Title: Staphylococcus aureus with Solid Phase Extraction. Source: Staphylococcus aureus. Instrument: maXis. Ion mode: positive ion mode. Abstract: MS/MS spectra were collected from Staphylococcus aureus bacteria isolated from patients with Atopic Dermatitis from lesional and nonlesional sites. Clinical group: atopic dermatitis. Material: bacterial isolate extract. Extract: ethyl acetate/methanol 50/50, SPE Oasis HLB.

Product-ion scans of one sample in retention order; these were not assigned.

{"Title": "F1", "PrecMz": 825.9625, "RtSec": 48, "mz_values": [825.9684, 581.9332, 561.9320, 246.9143, 692.7163, 824.0550, 694.0078, 467.9180, 583.9260, 438.9290], "intensity_values": [100, 20, 13, 13, 12, 11, 11, 11, 10, 10]}

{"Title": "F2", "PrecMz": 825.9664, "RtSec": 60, "mz_values": [825.9698, 378.9077, 245.8932, 317.9443, 581.9332, 263.8986, 693.9504, 449.9019, 337.9061, 244.8994], "intensity_values": [100, 13, 10, 10, 9, 7, 7, 7, 6, 6]}

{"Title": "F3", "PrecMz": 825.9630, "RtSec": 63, "mz_values": [825.9668, 245.8914, 622.0236, 693.9529, 299.9276, 581.9290, 243.8975, 359.8996, 447.8955, 822.0063], "intensity_values": [100, 11, 9, 5, 5, 5, 5, 4, 4, 4]}

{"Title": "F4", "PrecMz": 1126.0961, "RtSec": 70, "mz_values": [188.0707, 205.0921, 922.0110, 206.0988, 922.0596, 789.9443, 208.0653, 922.9889, 902.0226, 805.9404], "intensity_values": [100, 91, 33, 27, 16, 16, 15, 14, 13, 11]}

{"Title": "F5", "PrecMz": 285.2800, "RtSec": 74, "mz_values": [285.2814, 124.1239, 214.1871, 110.1060, 224.9374, 89.0566, 110.0734, 249.2675, 97.0637], "intensity_values": [100, 43, 24, 23, 19, 18, 18, 15, 11]}

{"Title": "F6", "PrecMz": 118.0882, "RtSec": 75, "mz_values": [118.0847, 118.0652], "intensity_values": [100, 33]}

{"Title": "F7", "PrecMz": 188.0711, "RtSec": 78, "mz_values": [188.0737, 146.0606, 97.9724, 119.0444, 181.9519, 158.9422], "intensity_values": [100, 9, 7, 6, 3, 2]}

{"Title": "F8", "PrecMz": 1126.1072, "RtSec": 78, "mz_values": [205.0952, 188.0734, 922.0117, 922.9976, 795.4396, 731.6378, 789.9872, 545.9415, 677.8358, 189.0718], "intensity_values": [100, 72, 45, 9, 7, 7, 7, 6, 5, 5]}

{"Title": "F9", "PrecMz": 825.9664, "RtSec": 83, "mz_values": [825.9722, 205.0914, 622.0250, 622.0537, 693.9465, 357.9164, 462.8156, 318.9326, 457.9628, 694.9708], "intensity_values": [100, 21, 14, 12, 12, 10, 10, 7, 7, 7]}

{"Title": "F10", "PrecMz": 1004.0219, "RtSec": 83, "mz_values": [943.9878, 945.0123, 211.9724, 748.6922, 922.9861, 84.9099, 851.7910, 789.9377, 943.6463], "intensity_values": [100, 22, 7, 6, 5, 4, 4, 4, 4]}

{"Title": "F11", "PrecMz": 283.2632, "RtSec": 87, "mz_values": [125.1290, 139.1079, 171.0285, 257.1367, 266.2320, 283.2646, 247.2350, 153.1216, 102.1014], "intensity_values": [100, 87, 82, 74, 72, 71, 65, 28, 26]}

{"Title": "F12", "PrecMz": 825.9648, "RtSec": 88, "mz_values": [825.9699, 693.9396, 469.9178, 581.9401, 694.9474, 583.9219, 602.9133, 337.9070, 476.9098, 696.9442], "intensity_values": [100, 20, 11, 10, 9, 7, 7, 6, 6, 6]}

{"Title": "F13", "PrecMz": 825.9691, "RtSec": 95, "mz_values": [825.9755, 693.9432, 694.9814, 469.9178, 449.9080, 449.9431, 695.9430, 245.8885, 266.8821, 339.9053], "intensity_values": [100, 18, 10, 10, 9, 9, 8, 8, 8, 8]}

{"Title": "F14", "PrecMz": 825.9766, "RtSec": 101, "mz_values": [825.9700, 245.8967, 581.9297, 413.8650, 565.9710, 335.8679, 357.9291, 389.9131, 693.9279, 230.9264], "intensity_values": [100, 16, 13, 11, 11, 9, 9, 8, 8, 7]}

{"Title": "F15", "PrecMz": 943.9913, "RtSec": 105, "mz_values": [943.9957, 940.9672, 424.4969, 845.9462, 566.9662, 583.8530, 907.3828, 344.1204, 621.9207, 749.9860], "intensity_values": [100, 10, 4, 4, 4, 3, 3, 3, 3, 3]}

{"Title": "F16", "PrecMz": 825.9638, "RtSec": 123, "mz_values": [825.9639, 693.9323, 271.9222, 335.9102, 245.8890, 471.9171, 581.9459, 165.0681, 322.9644, 335.1062], "intensity_values": [100, 16, 13, 12, 11, 10, 8, 7, 7, 7]}

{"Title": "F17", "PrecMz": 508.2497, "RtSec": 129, "mz_values": [508.2563, 110.0752, 227.1173, 355.1996, 391.1830, 419.2080, 391.2207, 277.1201, 227.0872, 466.9250], "intensity_values": [100, 42, 24, 14, 12, 12, 11, 11, 11, 9]}

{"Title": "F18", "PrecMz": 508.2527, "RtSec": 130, "mz_values": [508.2506, 227.1151, 419.2012, 110.0714, 391.2256, 362.1768, 441.8362, 251.1458, 446.9411, 420.2100], "intensity_values": [100, 26, 13, 13, 8, 6, 6, 4, 4, 4]}

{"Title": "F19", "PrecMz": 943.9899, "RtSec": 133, "mz_values": [943.9886, 477.1896, 219.1131, 838.7473, 579.0729, 901.9863, 643.9904, 215.1160, 466.0701, 678.9396], "intensity_values": [100, 7, 6, 5, 5, 5, 5, 5, 5, 4]}

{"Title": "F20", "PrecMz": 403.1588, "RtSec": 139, "mz_values": [381.2109, 325.2505, 337.0822, 339.2106, 381.1100, 335.2933, 335.1039, 396.7762], "intensity_values": [100, 81, 80, 62, 46, 29, 28, 28]}

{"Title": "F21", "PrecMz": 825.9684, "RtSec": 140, "mz_values": [825.9594, 581.9429, 693.9421, 227.9268, 245.8931, 267.0208, 695.9404, 240.9344, 244.9139, 496.2668], "intensity_values": [100, 15, 13, 12, 11, 11, 10, 9, 9, 8]}

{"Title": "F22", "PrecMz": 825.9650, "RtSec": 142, "mz_values": [825.9725, 337.9095, 581.9272, 266.8843, 789.9695, 449.9189, 603.9420, 411.9722, 693.9563, 166.0562], "intensity_values": [100, 17, 13, 10, 10, 10, 10, 9, 9, 8]}

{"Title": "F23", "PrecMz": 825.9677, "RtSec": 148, "mz_values": [825.9650, 693.9318, 263.9037, 229.9274, 261.8921, 243.9029, 247.8867, 434.8946, 470.9261, 402.9532], "intensity_values": [100, 19, 12, 11, 9, 7, 7, 7, 7, 6]}

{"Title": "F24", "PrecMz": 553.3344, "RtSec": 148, "mz_values": [244.1299, 553.3400, 245.1130, 211.1430, 183.1502, 212.1501, 293.2031, 310.2088, 228.0883, 169.1359], "intensity_values": [100, 84, 37, 20, 15, 11, 7, 7, 6, 6]}

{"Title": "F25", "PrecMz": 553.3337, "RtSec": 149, "mz_values": [244.1287, 245.1162, 343.1976, 211.1442, 184.1517, 183.1527, 344.1927, 133.9698, 167.1443, 115.9641], "intensity_values": [100, 19, 12, 11, 8, 8, 7, 5, 5, 5]}

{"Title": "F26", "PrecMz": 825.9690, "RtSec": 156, "mz_values": [825.9641, 581.9327, 693.9507, 449.6520, 581.8953, 346.9109, 469.9288, 241.9161, 411.1569, 305.9015], "intensity_values": [100, 26, 15, 10, 10, 10, 10, 8, 8, 8]}

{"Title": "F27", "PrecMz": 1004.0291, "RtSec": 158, "mz_values": [944.0019, 798.8329, 229.9525, 945.0044, 676.6446, 770.0084, 665.0238, 374.9243, 419.1983, 441.2385], "intensity_values": [100, 25, 21, 21, 20, 20, 20, 18, 18, 18]}

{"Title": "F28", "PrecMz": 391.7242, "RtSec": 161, "mz_values": [200.1388, 228.1322, 147.0738, 308.1988, 183.1481, 229.1435, 248.1259, 130.0536, 203.1143, 201.1228], "intensity_values": [100, 84, 49, 45, 40, 33, 32, 22, 22, 19]}

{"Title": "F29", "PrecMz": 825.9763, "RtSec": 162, "mz_values": [825.9665, 245.8997, 469.9225, 693.9394, 129.1000, 184.0006, 418.9707, 244.1199, 257.0615, 247.0075], "intensity_values": [100, 13, 12, 12, 10, 10, 10, 10, 9, 8]}

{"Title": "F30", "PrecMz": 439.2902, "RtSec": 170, "mz_values": [326.2090, 211.1451, 327.2128, 328.2193, 86.0972, 229.1579, 423.2184, 179.0854, 183.1545, 213.2282], "intensity_values": [100, 82, 30, 27, 25, 20, 20, 20, 18, 18]}
